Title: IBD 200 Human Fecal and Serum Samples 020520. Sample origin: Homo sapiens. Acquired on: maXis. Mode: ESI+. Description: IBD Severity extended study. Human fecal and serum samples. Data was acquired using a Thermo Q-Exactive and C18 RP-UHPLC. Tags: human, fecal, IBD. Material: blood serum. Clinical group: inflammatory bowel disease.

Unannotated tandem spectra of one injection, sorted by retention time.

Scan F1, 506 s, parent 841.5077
86.095 (0.09)
146.982 (0.21)
184.073 (0.85)
597.481 (0.25)
666.500 (0.11)
721.474 (0.42)
722.488 (0.09)
725.550 (0.26)
726.562 (0.18)
778.618 (0.08)
780.553 (1.00)
781.554 (0.40)
782.554 (0.11)
838.457 (0.10)

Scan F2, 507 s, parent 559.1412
162.955 (0.69)
184.071 (0.51)
223.064 (1.00)
225.037 (0.52)
227.040 (0.92)
264.265 (0.53)
281.172 (0.69)
356.073 (0.63)
544.403 (0.64)

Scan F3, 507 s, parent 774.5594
86.096 (0.04)
119.084 (0.04)
146.982 (0.10)
184.072 (1.00)
185.074 (0.05)
385.273 (0.33)
386.277 (0.15)
390.274 (0.05)
575.498 (0.04)
597.484 (0.13)
721.479 (0.17)
726.566 (0.05)
731.502 (0.07)
732.495 (0.04)

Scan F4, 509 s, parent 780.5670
86.096 (0.10)
146.981 (0.38)
184.072 (1.00)
185.075 (0.06)
465.237 (0.02)
575.502 (0.15)
576.506 (0.05)
577.508 (0.01)
597.485 (0.42)
598.488 (0.17)
599.494 (0.04)
721.477 (0.42)
722.481 (0.21)
723.484 (0.04)

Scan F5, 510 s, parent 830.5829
86.096 (0.14)
146.981 (0.50)
184.072 (0.28)
625.520 (0.12)
645.484 (0.30)
646.487 (0.17)
647.500 (1.00)
648.502 (0.44)
769.478 (0.26)
770.482 (0.11)
771.493 (0.88)
772.496 (0.42)
773.497 (0.12)
828.551 (0.39)

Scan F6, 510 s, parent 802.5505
86.096 (0.05)
146.981 (0.12)
184.072 (1.00)
185.076 (0.04)
601.517 (0.04)
619.470 (0.13)
620.475 (0.06)
621.482 (0.04)
623.501 (0.08)
743.461 (0.11)
744.461 (0.06)
745.471 (0.04)
747.494 (0.08)
748.500 (0.03)

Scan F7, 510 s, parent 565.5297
83.087 (0.13)
95.084 (0.14)
97.100 (0.13)
121.101 (0.15)
125.096 (0.11)
135.115 (0.18)
163.148 (0.14)
247.166 (0.14)
247.242 (0.26)
265.251 (0.52)
266.254 (0.11)
339.251 (1.00)
340.253 (0.26)
563.431 (0.27)

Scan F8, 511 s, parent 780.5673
86.096 (0.03)
124.999 (0.01)
146.981 (0.12)
184.072 (1.00)
185.076 (0.05)
575.501 (0.04)
576.505 (0.01)
597.483 (0.11)
598.489 (0.05)
599.496 (0.01)
721.477 (0.12)
722.483 (0.06)
723.485 (0.01)

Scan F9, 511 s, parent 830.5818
86.098 (0.10)
146.981 (0.33)
184.072 (1.00)
625.516 (0.13)
645.485 (0.34)
646.492 (0.12)
647.496 (0.65)
648.503 (0.36)
769.469 (0.24)
770.475 (0.18)
771.491 (0.80)
772.497 (0.39)
773.494 (0.14)
828.547 (0.37)

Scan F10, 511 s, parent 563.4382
95.085 (0.03)
121.100 (0.06)
167.146 (0.03)
247.165 (0.16)
247.241 (0.07)
265.253 (0.07)
339.249 (1.00)
340.254 (0.08)
341.176 (0.17)
369.214 (0.04)
506.358 (0.04)
561.343 (0.05)
561.396 (0.05)
561.448 (0.03)

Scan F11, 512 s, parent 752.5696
184.073 (1.00)
361.272 (0.62)
362.273 (0.17)
385.276 (0.06)
386.273 (0.04)
387.281 (0.04)
392.293 (0.24)
393.300 (0.06)
611.539 (0.12)
612.549 (0.09)
694.508 (0.14)
695.518 (0.05)
725.551 (0.09)
752.560 (0.18)

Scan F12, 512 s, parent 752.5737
184.072 (1.00)
307.292 (0.04)
361.272 (0.42)
362.278 (0.11)
385.271 (0.06)
392.290 (0.14)
393.294 (0.04)
484.277 (0.03)
611.537 (0.10)
612.540 (0.07)
666.476 (0.02)
694.507 (0.09)
695.521 (0.06)
725.548 (0.04)

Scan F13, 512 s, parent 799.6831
86.095 (0.02)
125.004 (0.01)
146.980 (0.03)
184.072 (1.00)
185.075 (0.06)
597.495 (0.03)
619.470 (0.13)
620.472 (0.03)
621.481 (0.02)
743.460 (0.08)
744.467 (0.03)
745.468 (0.02)
796.573 (0.04)
797.593 (0.01)

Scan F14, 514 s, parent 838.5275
146.980 (0.12)
184.072 (1.00)
597.487 (0.08)
652.592 (0.07)
721.473 (0.13)
776.597 (0.12)
778.588 (0.08)
780.547 (0.52)
781.552 (0.30)
834.598 (0.11)
835.612 (0.14)
835.666 (0.25)
836.639 (0.09)
836.674 (0.11)

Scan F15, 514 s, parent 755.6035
184.073 (1.00)
185.076 (0.04)
361.272 (0.03)
362.276 (0.01)
392.292 (0.01)
752.562 (0.01)
753.583 (0.02)

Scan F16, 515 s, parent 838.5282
146.982 (0.10)
184.073 (1.00)
575.503 (0.10)
653.593 (0.07)
721.472 (0.07)
723.474 (0.06)
776.582 (0.14)
777.590 (0.08)
778.614 (0.07)
780.556 (0.35)
781.555 (0.14)
834.597 (0.09)
835.663 (0.12)
836.657 (0.12)

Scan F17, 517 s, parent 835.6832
146.981 (0.20)
184.073 (1.00)
185.074 (0.13)
647.493 (0.08)
648.502 (0.16)
652.597 (0.08)
772.496 (0.17)
773.500 (0.12)
776.589 (0.16)
777.599 (0.14)
780.548 (0.32)
781.554 (0.11)
831.565 (0.21)
832.579 (0.15)

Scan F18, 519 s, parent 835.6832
86.095 (0.10)
146.981 (0.13)
184.073 (1.00)
185.076 (0.10)
575.503 (0.06)
648.509 (0.09)
652.606 (0.08)
772.494 (0.11)
776.594 (0.13)
778.535 (0.07)
780.551 (0.19)
781.555 (0.07)
831.565 (0.17)
832.574 (0.15)

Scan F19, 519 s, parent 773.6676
86.096 (0.04)
133.082 (0.04)
146.982 (0.09)
164.009 (0.05)
184.073 (1.00)
385.273 (0.26)
386.272 (0.09)
387.291 (0.04)
390.275 (0.10)
595.470 (0.06)
597.477 (0.06)
633.524 (0.10)
719.466 (0.06)
731.493 (0.04)

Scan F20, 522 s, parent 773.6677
103.075 (0.04)
135.081 (0.04)
184.073 (1.00)
185.075 (0.07)
385.272 (0.24)
386.278 (0.08)
387.288 (0.06)
390.272 (0.05)
573.484 (0.03)
595.464 (0.08)
633.524 (0.04)
637.557 (0.05)
719.462 (0.06)
731.496 (0.04)

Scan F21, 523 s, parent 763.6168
177.116 (0.01)
184.072 (1.00)
185.076 (0.16)
186.077 (0.07)
625.515 (0.03)
626.524 (0.02)
751.577 (0.01)
758.564 (0.01)
759.570 (0.26)
760.576 (0.37)
761.576 (0.10)

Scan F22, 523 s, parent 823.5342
133.086 (0.02)
146.982 (0.06)
184.072 (1.00)
185.073 (0.05)
623.501 (0.03)
638.579 (0.03)
645.485 (0.11)
692.504 (0.04)
751.577 (0.05)
753.583 (0.05)
762.591 (0.03)
769.472 (0.03)
819.566 (0.03)
821.656 (0.05)

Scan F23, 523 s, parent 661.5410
87.079 (0.07)
89.057 (0.10)
151.085 (0.09)
184.072 (1.00)
185.069 (0.07)
472.405 (0.06)
659.505 (0.06)

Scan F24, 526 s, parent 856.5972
133.083 (0.06)
146.116 (0.05)
184.073 (1.00)
185.073 (0.06)
276.001 (0.06)
601.516 (0.11)
725.552 (0.06)
796.501 (0.06)
797.529 (0.06)
802.539 (0.12)
803.545 (0.09)
853.518 (0.09)
853.677 (0.08)
854.711 (0.06)

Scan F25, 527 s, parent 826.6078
86.097 (0.04)
133.085 (0.04)
146.980 (0.10)
184.072 (1.00)
185.077 (0.06)
625.527 (0.04)
645.488 (0.06)
647.497 (0.18)
648.514 (0.04)
769.490 (0.08)
770.487 (0.06)
771.485 (0.10)
772.500 (0.05)
823.573 (0.03)

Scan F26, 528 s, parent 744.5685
103.077 (0.08)
109.101 (0.10)
123.119 (0.09)
133.084 (0.10)
164.007 (0.13)
184.073 (0.73)
263.233 (0.11)
385.275 (0.10)
601.517 (0.69)
602.520 (0.25)
603.532 (1.00)
604.538 (0.66)
605.547 (0.15)
703.467 (0.14)

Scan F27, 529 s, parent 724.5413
86.096 (0.04)
95.086 (0.03)
129.055 (0.02)
184.072 (1.00)
185.076 (0.04)
203.179 (0.04)
279.268 (0.05)
361.272 (0.33)
362.275 (0.07)
364.261 (0.09)
542.490 (0.09)
543.492 (0.02)
666.484 (0.13)
667.488 (0.05)

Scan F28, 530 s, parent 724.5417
86.096 (0.03)
135.117 (0.03)
184.072 (1.00)
203.179 (0.05)
279.267 (0.08)
361.272 (0.52)
362.276 (0.17)
364.260 (0.12)
365.261 (0.03)
542.491 (0.13)
583.511 (0.04)
666.485 (0.08)
667.481 (0.06)
668.499 (0.03)

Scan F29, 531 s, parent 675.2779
115.077 (0.14)
184.070 (0.35)
407.138 (1.00)
409.142 (0.15)
486.288 (0.15)
640.441 (0.17)

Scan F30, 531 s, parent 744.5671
164.007 (0.14)
184.073 (0.85)
263.237 (0.08)
385.264 (0.08)
463.230 (0.10)
601.518 (0.92)
602.522 (0.59)
603.533 (1.00)
604.537 (0.58)
605.503 (0.12)
605.533 (0.14)
703.468 (0.27)
704.471 (0.11)
742.544 (0.14)

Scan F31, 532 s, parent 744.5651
103.076 (0.07)
120.967 (0.07)
131.091 (0.07)
133.087 (0.14)
164.007 (0.21)
184.073 (0.92)
185.076 (0.08)
601.519 (1.00)
602.518 (0.27)
603.531 (0.74)
604.537 (0.32)
605.498 (0.12)
605.545 (0.08)
703.465 (0.19)

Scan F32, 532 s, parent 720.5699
133.085 (0.04)
184.072 (0.51)
185.074 (0.07)
279.266 (0.06)
361.273 (1.00)
362.276 (0.11)
364.261 (0.27)
484.279 (0.07)
575.506 (0.06)
576.506 (0.13)
577.519 (0.06)
583.507 (0.20)
717.587 (0.13)
718.596 (0.05)

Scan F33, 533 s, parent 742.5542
89.059 (0.08)
95.086 (0.06)
164.007 (0.15)
184.072 (0.70)
186.124 (0.06)
308.288 (0.06)
371.238 (0.06)
601.433 (0.05)
601.520 (1.00)
602.521 (0.48)
603.534 (0.84)
604.543 (0.31)
703.466 (0.06)
704.460 (0.07)

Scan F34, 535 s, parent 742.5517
89.059 (0.10)
101.098 (0.06)
103.077 (0.06)
184.071 (0.65)
306.275 (0.08)
556.505 (0.07)
601.517 (1.00)
602.520 (0.62)
603.532 (0.94)
604.534 (0.33)
605.479 (0.06)
605.519 (0.07)
680.499 (0.07)
703.473 (0.17)

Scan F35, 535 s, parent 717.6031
89.061 (0.02)
95.087 (0.03)
101.059 (0.02)
124.999 (0.03)
133.084 (0.02)
147.102 (0.02)
158.090 (0.03)
159.137 (0.02)
184.072 (1.00)
185.075 (0.05)
575.501 (0.28)
576.506 (0.11)
577.507 (0.05)
673.194 (0.03)

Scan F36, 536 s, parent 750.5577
121.101 (0.06)
184.073 (1.00)
203.180 (0.06)
361.272 (0.51)
362.276 (0.16)
387.288 (0.08)
390.274 (0.07)
568.513 (0.09)
570.521 (0.08)
609.516 (0.17)
610.523 (0.07)
692.496 (0.10)
693.498 (0.09)
694.520 (0.10)

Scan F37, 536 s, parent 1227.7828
204.086 (1.00)
520.508 (0.97)
521.510 (0.44)
522.512 (0.11)
538.517 (0.48)
539.520 (0.22)
682.561 (0.15)
780.555 (0.11)
844.620 (0.13)
845.613 (0.14)
1006.663 (0.32)
1007.665 (0.22)
1024.686 (0.11)
1210.751 (0.19)

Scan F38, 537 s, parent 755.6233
184.072 (1.00)
185.076 (0.05)
361.271 (0.03)
362.277 (0.01)
752.564 (0.01)
753.582 (0.02)

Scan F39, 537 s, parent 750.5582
89.059 (0.07)
105.069 (0.06)
119.085 (0.06)
184.072 (1.00)
203.177 (0.08)
361.273 (0.61)
362.274 (0.17)
387.289 (0.09)
390.275 (0.13)
568.504 (0.06)
570.520 (0.08)
609.524 (0.13)
692.494 (0.12)
694.511 (0.10)

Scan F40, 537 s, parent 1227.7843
204.085 (0.69)
366.143 (0.16)
520.507 (1.00)
521.511 (0.37)
538.515 (0.43)
539.521 (0.14)
682.573 (0.08)
806.569 (0.12)
844.611 (0.15)
862.617 (0.12)
1006.667 (0.20)
1007.669 (0.14)
1024.673 (0.15)
1209.744 (0.10)

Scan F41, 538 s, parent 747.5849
109.101 (0.10)
164.005 (0.10)
184.072 (1.00)
361.275 (0.50)
362.276 (0.09)
387.288 (0.13)
390.275 (0.12)
568.503 (0.10)
603.535 (0.24)
604.532 (0.15)
605.487 (0.10)
609.528 (0.13)
703.466 (0.19)
704.477 (0.08)

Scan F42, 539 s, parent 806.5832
86.097 (0.03)
146.981 (0.12)
184.072 (1.00)
185.076 (0.05)
601.513 (0.03)
621.485 (0.06)
622.487 (0.03)
623.500 (0.10)
624.503 (0.04)
745.479 (0.04)
746.486 (0.02)
747.493 (0.09)
748.498 (0.04)
804.551 (0.09)

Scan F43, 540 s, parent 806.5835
86.096 (0.03)
146.981 (0.11)
184.072 (1.00)
185.075 (0.07)
601.514 (0.03)
621.485 (0.07)
622.484 (0.02)
623.498 (0.10)
624.505 (0.03)
745.476 (0.06)
746.481 (0.02)
747.491 (0.09)
748.491 (0.04)
804.552 (0.09)

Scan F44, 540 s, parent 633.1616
73.030 (0.29)
123.040 (0.30)
223.063 (0.80)
225.061 (0.55)
240.098 (0.29)
265.108 (0.31)
266.998 (0.28)
301.054 (0.28)
355.069 (0.56)
356.073 (0.41)
357.064 (1.00)
358.069 (0.39)
477.265 (0.26)
598.903 (0.32)

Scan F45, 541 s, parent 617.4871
138.055 (0.23)
168.066 (0.08)
264.269 (0.27)
337.236 (0.18)
339.250 (0.17)
358.070 (0.08)
393.971 (0.14)
413.973 (0.08)
455.982 (0.18)
475.994 (0.12)
477.989 (0.33)
540.005 (1.00)
558.012 (0.24)
615.460 (0.27)

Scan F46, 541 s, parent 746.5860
119.085 (0.06)
164.006 (0.06)
184.072 (1.00)
185.077 (0.06)
269.227 (0.06)
361.272 (0.58)
362.279 (0.12)
387.287 (0.12)
390.276 (0.10)
602.515 (0.11)
603.533 (0.27)
604.532 (0.08)
609.521 (0.09)
703.466 (0.08)

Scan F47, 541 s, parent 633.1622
139.081 (0.48)
223.058 (0.59)
226.060 (0.41)
287.011 (0.43)
301.061 (1.00)
355.072 (0.99)
357.076 (0.39)
361.028 (0.39)
373.094 (0.84)

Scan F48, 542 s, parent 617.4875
264.265 (0.07)
331.951 (0.07)
337.237 (0.21)
339.248 (0.30)
340.247 (0.08)
351.957 (0.09)
413.974 (0.10)
415.973 (0.13)
455.987 (0.24)
475.992 (0.30)
477.986 (0.50)
540.006 (1.00)
558.021 (0.30)
615.453 (0.24)

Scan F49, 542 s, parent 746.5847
133.098 (0.04)
164.007 (0.04)
184.072 (1.00)
185.073 (0.06)
361.271 (0.51)
362.275 (0.07)
387.289 (0.14)
390.276 (0.10)
602.519 (0.07)
603.530 (0.19)
604.542 (0.08)
609.526 (0.05)
692.498 (0.05)
703.462 (0.05)

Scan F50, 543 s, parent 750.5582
147.116 (0.06)
184.073 (1.00)
203.178 (0.10)
292.300 (0.07)
361.273 (0.88)
362.273 (0.17)
387.288 (0.29)
388.295 (0.07)
390.276 (0.19)
391.279 (0.06)
392.287 (0.05)
609.525 (0.11)
610.526 (0.06)
694.506 (0.06)

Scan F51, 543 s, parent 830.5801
89.059 (0.04)
146.980 (0.08)
184.072 (1.00)
185.076 (0.06)
186.078 (0.03)
645.481 (0.05)
647.507 (0.05)
648.514 (0.05)
652.600 (0.04)
769.480 (0.06)
770.472 (0.03)
771.494 (0.10)
772.487 (0.03)
828.552 (0.04)

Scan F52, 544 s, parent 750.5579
95.085 (0.08)
105.068 (0.06)
184.072 (0.74)
185.076 (0.07)
203.177 (0.08)
361.273 (1.00)
362.275 (0.30)
364.258 (0.08)
387.287 (0.37)
388.295 (0.12)
390.274 (0.18)
568.503 (0.05)
609.527 (0.14)
610.526 (0.05)

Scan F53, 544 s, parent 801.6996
86.096 (0.04)
146.981 (0.11)
184.072 (1.00)
185.076 (0.06)
264.270 (0.02)
601.521 (0.02)
621.487 (0.08)
622.489 (0.03)
623.498 (0.11)
624.498 (0.02)
745.479 (0.08)
746.480 (0.02)
747.489 (0.10)
748.491 (0.01)

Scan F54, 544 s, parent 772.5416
146.981 (0.04)
164.008 (0.10)
184.072 (1.00)
385.272 (0.05)
463.218 (0.04)
629.553 (0.24)
630.547 (0.07)
631.503 (0.03)
631.558 (0.05)
635.537 (0.03)
729.486 (0.12)
730.495 (0.04)
731.494 (0.03)
768.550 (0.04)

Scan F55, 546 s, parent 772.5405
103.072 (0.03)
120.967 (0.04)
164.008 (0.09)
184.072 (1.00)
185.079 (0.05)
387.278 (0.07)
595.471 (0.04)
629.545 (0.26)
630.551 (0.09)
631.501 (0.03)
631.568 (0.04)
729.472 (0.07)
730.478 (0.07)
769.559 (0.03)

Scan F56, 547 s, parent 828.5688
86.094 (0.03)
104.108 (0.03)
146.981 (0.10)
184.072 (1.00)
185.076 (0.05)
623.499 (0.02)
645.489 (0.18)
646.485 (0.04)
647.496 (0.10)
648.498 (0.04)
769.482 (0.15)
770.480 (0.08)
771.490 (0.10)
772.486 (0.02)

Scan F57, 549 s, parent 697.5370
86.096 (0.19)
89.060 (0.05)
133.084 (0.11)
146.982 (0.13)
184.073 (0.34)
313.273 (0.04)
360.317 (0.04)
514.459 (1.00)
515.464 (0.31)
516.460 (0.08)
638.450 (0.81)
639.459 (0.25)
640.471 (0.07)
694.603 (0.05)

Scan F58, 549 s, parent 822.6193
133.086 (0.08)
184.072 (1.00)
185.075 (0.10)
191.124 (0.07)
478.329 (0.07)
769.477 (0.10)
804.546 (0.10)
818.561 (0.17)
818.600 (0.20)
819.568 (0.17)
819.606 (0.16)
820.552 (0.08)
820.608 (0.11)
820.658 (0.13)

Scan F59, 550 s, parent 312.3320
81.070 (0.19)
88.074 (0.76)
95.084 (0.17)
102.091 (1.00)
116.108 (0.14)
135.117 (0.26)
186.184 (0.21)
200.200 (0.17)
214.217 (0.13)

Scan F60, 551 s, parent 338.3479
69.069 (0.59)
81.069 (0.43)
83.085 (1.00)
93.069 (0.51)
95.085 (0.54)
97.064 (0.39)
97.101 (0.67)
107.084 (0.38)
109.101 (0.65)
111.080 (0.31)
121.099 (0.53)
124.999 (0.30)
135.115 (0.44)
184.072 (0.65)
